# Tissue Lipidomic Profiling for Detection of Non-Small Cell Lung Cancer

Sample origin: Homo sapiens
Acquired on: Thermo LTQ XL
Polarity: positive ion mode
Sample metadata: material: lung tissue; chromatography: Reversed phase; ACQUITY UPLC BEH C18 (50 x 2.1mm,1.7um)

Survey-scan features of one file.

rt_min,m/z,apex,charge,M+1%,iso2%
8.36,822.636,6.0e7,1,56,15
8.36,794.569,5.0e7,1,48,11
8.39,764.542,1.5e7,1,46,10
8.43,684.202,7.5e7,1,65,50
8.46,718.575,8.6e8,1,44,12
8.46,552.535,1.7e7,1,34,8
8.49,745.557,8.6e7,1,26,-
8.49,816.574,2.4e7,1,60,17
8.56,790.560,8.3e8,1,47,13
8.56,836.615,8.3e7,1,59,-
8.56,605.550,6.9e7,1,45,10
8.59,744.590,5.3e8,1,46,-
8.59,794.606,1.8e8,1,51,-
8.59,835.668,1.3e7,1,47,12
8.63,812.616,8.1e8,1,52,15
8.63,748.585,2.4e8,1,50,12
8.67,776.558,1.8e8,1,55,-
8.67,745.622,5.5e7,1,41,10
8.67,785.652,1.3e7,1,52,15
8.70,771.571,1.3e7,1,23,-
8.73,752.559,5.4e8,1,47,13
8.77,774.600,3.0e8,1,50,14
8.77,797.652,4.1e7,1,56,13
8.77,838.630,3.3e7,1,53,14
8.80,744.554,5.6e8,1,48,11
8.80,824.614,2.6e7,1,49,16
8.84,720.591,1.1e9,1,44,11
8.84,778.573,9.9e7,1,52,-
8.84,184.073,2.8e7,-,-,-
8.87,634.540,4.3e7,1,41,12
8.91,746.606,1.6e9,1,44,12
8.91,829.678,5.1e7,1,54,15
8.91,842.589,1.8e7,1,42,13
8.91,804.574,1.5e7,1,39,15
8.91,864.647,1.3e7,1,57,17
8.95,822.636,4.0e7,1,50,14
8.95,768.587,2.4e7,1,46,-
8.98,796.621,4.1e8,1,52,14
8.98,660.556,4.9e7,1,41,11
9.02,772.621,2.3e8,1,49,13
9.02,755.577,4.3e7,1,25,4
9.02,121.122,1.4e7,-,-,-
9.02,818.604,1.3e7,1,49,-
9.05,770.605,5.1e7,1,45,-
9.05,780.585,1.9e7,1,48,15
9.05,665.511,1.3e7,1,47,10
9.16,848.652,3.3e7,1,55,17
9.19,794.569,6.6e7,1,50,15
9.19,800.615,5.7e7,1,51,14
9.19,676.527,4.4e7,1,43,10
9.19,827.663,1.4e7,1,56,-
9.19,121.123,1.3e7,-,-,-
9.26,838.632,3.0e8,1,53,17
9.30,770.569,9.5e7,1,48,13
9.37,752.560,1.0e9,1,46,12
9.37,778.574,6.7e7,1,52,-
9.44,702.544,6.9e8,1,43,11
9.44,610.540,3.8e7,1,52,18
9.44,812.616,1.9e7,1,46,-
9.44,847.689,1.3e7,1,48,17
9.47,772.621,9.8e7,1,49,13
9.51,728.559,2.7e8,1,47,12
9.51,732.553,2.6e7,1,45,13
9.54,636.556,8.3e7,1,44,11
9.58,641.511,3.6e7,1,41,10
9.58,338.342,2.8e7,1,23,3
9.58,657.485,1.3e7,1,43,14
9.61,1072.307,2.9e7,1,102,103
9.61,596.597,1.7e7,1,42,9
9.61,824.651,1.4e7,1,50,-
9.65,785.653,2.3e8,1,52,14
9.65,588.532,2.2e7,1,48,-
9.65,774.565,1.7e7,1,44,13
9.65,705.562,1.5e7,1,25,-
9.65,732.590,1.4e7,1,55,-
9.69,566.551,9.5e7,1,39,9
9.69,548.540,6.8e7,1,41,10
9.72,754.574,6.7e7,1,43,12
9.72,784.582,2.1e7,1,54,13
9.79,762.601,1.8e9,1,43,12
9.83,759.637,5.8e8,1,48,12
9.83,766.574,1.8e7,1,41,-
9.97,788.617,2.4e9,1,45,13
9.97,184.073,3.8e7,1,8,-
10.00,796.584,1.2e8,1,56,15
10.00,788.540,1.6e7,1,35,-
10.02,811.669,1.1e9,1,54,16
10.02,838.630,1.7e7,1,50,-
10.12,785.653,3.5e8,1,51,14
10.12,734.605,1.6e7,1,48,-
10.12,810.597,1.5e7,1,45,-
10.14,833.650,1.3e7,1,50,17
10.17,644.597,2.3e7,1,50,12
10.19,837.684,3.5e7,1,54,14
10.21,814.632,1.6e8,1,52,15
10.23,778.574,4.7e7,1,54,16
10.23,121.122,1.5e7,-,-,-
10.25,824.652,2.3e7,1,50,16
10.33,822.636,1.5e7,1,50,-
10.35,840.647,1.8e7,1,53,16
10.39,754.574,3.4e7,1,48,13
10.45,121.123,1.4e7,-,-,-
10.47,365.105,1.4e7,-,-,-
10.51,666.579,1.6e7,1,46,11
10.53,720.553,2.4e7,1,43,10
10.59,778.617,1.5e7,1,50,11
10.61,716.558,3.1e7,1,44,11
10.61,780.589,2.8e7,1,52,14
10.65,772.584,3.5e7,1,50,15
10.67,756.634,2.8e7,1,49,13
10.67,686.571,2.0e7,1,45,-
10.68,568.566,1.4e7,1,41,8
10.71,605.549,2.7e7,1,51,11
10.72,746.570,1.2e9,1,43,11
10.72,796.584,1.4e7,1,54,-
10.78,787.668,2.7e7,1,50,13
10.78,662.571,1.6e7,1,51,12
10.82,824.652,3.4e7,1,46,13
10.82,808.665,2.5e7,1,53,15
10.84,830.647,1.9e7,1,56,18
10.90,761.653,8.2e7,1,48,12
10.94,121.123,1.5e7,-,-,-
10.96,821.650,1.3e7,1,51,14
10.98,844.606,8.5e7,1,53,15
11.00,799.669,2.4e8,1,52,16
11.00,758.221,7.5e7,1,69,57
11.00,746.606,3.9e7,1,49,12
11.05,813.684,2.1e8,1,54,15
11.11,121.123,1.5e7,-,-,-
11.13,831.695,2.2e8,1,54,16
11.15,818.590,9.5e7,1,49,14
11.15,772.621,3.6e7,1,29,-
11.17,780.590,2.2e8,1,51,14
11.17,776.616,2.2e7,1,47,13
11.19,773.653,1.5e8,1,51,13
11.27,825.684,3.0e7,-,-,-
11.31,805.679,3.0e7,1,50,13
11.33,802.632,2.7e7,1,48,15
11.33,826.687,1.6e7,-,-,-
11.33,870.621,1.5e7,1,53,17
11.37,866.663,1.4e7,1,58,18
11.46,748.622,2.3e8,1,47,12
11.46,850.668,2.7e7,1,54,16
11.48,799.669,1.3e8,1,49,13
11.48,591.496,1.6e7,1,39,8
11.58,829.679,4.2e7,1,53,-
11.62,121.123,1.4e7,-,-,-
11.64,662.573,6.7e8,1,45,12
11.64,667.527,1.8e8,1,47,12
11.64,341.305,5.2e7,1,23,3
11.64,645.545,4.4e7,1,47,12
11.64,683.501,4.2e7,1,46,14
11.64,384.347,1.8e7,-,-,-
11.66,774.636,6.1e7,1,51,13
11.66,824.652,3.5e7,1,50,-
11.66,688.587,1.6e7,1,55,19
11.68,782.605,5.0e7,1,52,15
11.68,338.342,3.9e7,1,24,4
11.68,844.605,1.3e7,1,51,-
11.70,800.649,1.4e7,1,57,17
11.76,612.556,3.3e7,1,43,9
11.76,121.123,1.5e7,-,-,-
11.80,617.512,5.7e7,1,42,9
11.80,876.683,4.2e7,1,57,18
11.85,638.572,2.2e7,-,-,-
11.85,806.605,1.6e7,1,50,15
11.91,406.329,1.5e7,1,27,4
11.93,643.527,4.4e7,1,43,9
11.95,704.559,2.8e7,1,44,11
12.03,826.668,1.4e7,1,54,-
12.05,780.590,5.8e7,1,49,-
12.07,1134.787,1.5e7,1,66,27
12.11,730.575,2.0e8,1,45,12
12.19,365.105,1.7e7,-,-,-
12.19,121.123,1.5e7,-,-,-
12.25,1146.326,2.5e7,1,100,100
12.29,643.527,9.2e7,1,44,10
12.29,638.572,5.6e7,1,43,10
12.29,659.501,2.3e7,1,45,13
12.31,121.123,1.6e7,-,-,-
12.36,852.683,1.5e7,1,59,22
12.38,835.665,9.4e7,1,53,15
12.50,813.747,1.5e7,1,57,-
12.54,813.684,3.0e9,1,50,14
12.54,184.073,3.9e7,1,6,-
12.60,813.604,1.6e7,1,30,-
12.71,121.122,1.3e7,-,-,-
12.73,790.631,5.7e7,1,51,13
12.73,594.582,2.6e7,1,40,10
12.73,972.733,1.6e7,1,61,25
12.75,576.571,1.8e7,1,43,-
12.79,121.122,1.4e7,-,-,-
12.81,787.669,2.1e9,1,46,13
12.81,647.458,1.4e8,1,46,11
12.88,839.699,1.6e8,1,57,14
12.88,809.650,6.1e7,1,50,14
12.90,646.613,1.7e8,1,47,11
12.90,628.602,8.3e7,1,48,12
12.90,816.647,2.7e7,1,54,15
12.92,121.122,1.5e7,-,-,-
